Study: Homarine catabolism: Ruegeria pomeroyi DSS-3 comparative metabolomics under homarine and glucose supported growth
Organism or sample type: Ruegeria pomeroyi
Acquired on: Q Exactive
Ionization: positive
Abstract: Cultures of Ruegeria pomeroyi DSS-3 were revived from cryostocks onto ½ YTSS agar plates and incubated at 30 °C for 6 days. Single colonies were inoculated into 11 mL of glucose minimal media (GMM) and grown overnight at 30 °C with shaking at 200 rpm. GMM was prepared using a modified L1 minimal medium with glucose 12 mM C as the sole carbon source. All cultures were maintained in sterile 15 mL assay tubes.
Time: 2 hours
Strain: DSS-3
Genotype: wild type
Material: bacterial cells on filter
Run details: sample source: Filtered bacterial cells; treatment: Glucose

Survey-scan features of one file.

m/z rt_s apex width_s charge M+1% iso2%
105.045 6 1.6e5 4 - - -
140.082 6 1.6e5 5 - - -
138.066 6 1.3e5 5 - - -
170.027 6 7.6e4 3 - - -
123.117 6 5.9e4 4 - - -
226.053 6 4.5e4 4 - - -
149.082 7 1.6e5 4 - - -
153.077 7 1.4e5 7 - - -
102.092 7 1.3e5 47 - - -
125.082 7 1.3e5 8 - - -
167.093 7 8.7e4 4 - - -
391.285 7 8.1e4 7 - - -
100.087 7 7.9e4 4 - - -
154.061 7 6.3e4 3 - - -
85.053 7 5.9e4 3 - - -
105.070 7 5.6e4 6 - - -
116.071 7 5.5e4 6 - - -
171.138 7 5.2e4 5 - - -
130.098 7 2.5e4 6 - - -
227.361 7 2.5e4 7 - - -
79.022 7 2.2e4 4 - - -
147.081 7 2.0e4 7 - - -
139.123 8 1.5e5 5 - - -
99.092 8 1.5e5 7 - - -
110.072 8 1.4e5 9 - - -
115.123 8 1.2e5 5 - - -
116.107 8 1.2e5 4 - - -
112.076 8 1.1e5 5 - - -
154.134 8 1.1e5 9 - - -
112.087 8 1.0e5 27 - - -
96.081 8 9.7e4 24 - - -
125.108 8 9.7e4 22 - - -
186.953 8 9.2e4 20 - - -
128.082 8 8.9e4 6 - - -
132.102 8 7.4e4 9 - - -
96.045 8 6.5e4 4 - - -
130.086 8 6.2e4 12 - - -
115.087 8 6.2e4 6 - - -
152.082 8 6.1e4 6 - - -
122.072 8 6.1e4 17 - - -
109.076 8 6.0e4 19 - - -
113.046 8 5.5e4 21 - - -
141.102 8 5.3e4 6 - - -
98.061 8 5.2e4 7 - - -
110.060 8 5.0e4 12 - - -
131.082 8 4.7e4 7 - - -
139.087 8 4.7e4 7 - - -
139.050 8 4.7e4 4 - - -
143.082 8 4.3e4 10 - - -
141.066 8 4.3e4 7 - - -
332.280 8 4.2e4 6 - - -
141.077 8 4.2e4 6 - - -
154.098 8 4.0e4 7 - - -
166.098 8 3.9e4 6 - - -
128.071 8 3.8e4 5 - - -
156.077 8 3.8e4 10 - - -
129.102 8 3.8e4 7 - - -
138.055 8 3.6e4 6 - - -
145.097 8 3.6e4 6 - - -
170.092 8 3.5e4 7 - - -
155.082 8 3.4e4 7 - - -
168.113 8 3.3e4 8 - - -
128.107 8 3.3e4 6 - - -
140.118 8 3.1e4 6 - - -
116.082 8 3.1e4 8 - - -
157.097 8 3.0e4 14 - - -
198.124 8 2.9e4 7 - - -
168.077 8 2.9e4 9 - - -
139.062 8 2.8e4 10 - - -
169.109 8 2.8e4 7 - - -
108.056 8 2.7e4 10 - - -
193.134 8 2.6e4 11 - - -
142.086 8 2.5e4 6 - - -
152.071 8 2.4e4 5 - - -
155.093 8 2.3e4 12 - - -
97.992 8 2.2e4 21 - - -
122.060 8 2.1e4 52 - - -
198.113 8 2.1e4 6 - - -
170.129 8 1.7e4 24 - - -
102.067 9 1.6e5 12 - - -
111.056 9 1.5e5 10 - - -
87.092 9 1.3e5 10 - - -
85.077 9 1.3e5 10 - - -
130.061 9 1.1e5 10 - - -
127.087 9 9.2e4 12 - - -
123.041 9 8.9e4 74 - - -
117.066 9 8.3e4 10 - - -
89.072 9 7.3e4 6 - - -
177.055 9 5.9e4 7 - - -
223.097 9 5.6e4 5 - - -
127.062 9 5.6e4 28 - - -
103.087 9 5.1e4 9 - - -
352.260 9 4.3e4 9 - - -
98.985 9 4.1e4 15 - - -
144.077 9 3.7e4 10 - - -
324.217 9 3.7e4 7 - - -
137.107 9 3.4e4 66 - - -
256.264 9 3.3e4 5 - - -
312.229 9 3.0e4 23 - - -
142.061 9 2.8e4 13 - - -
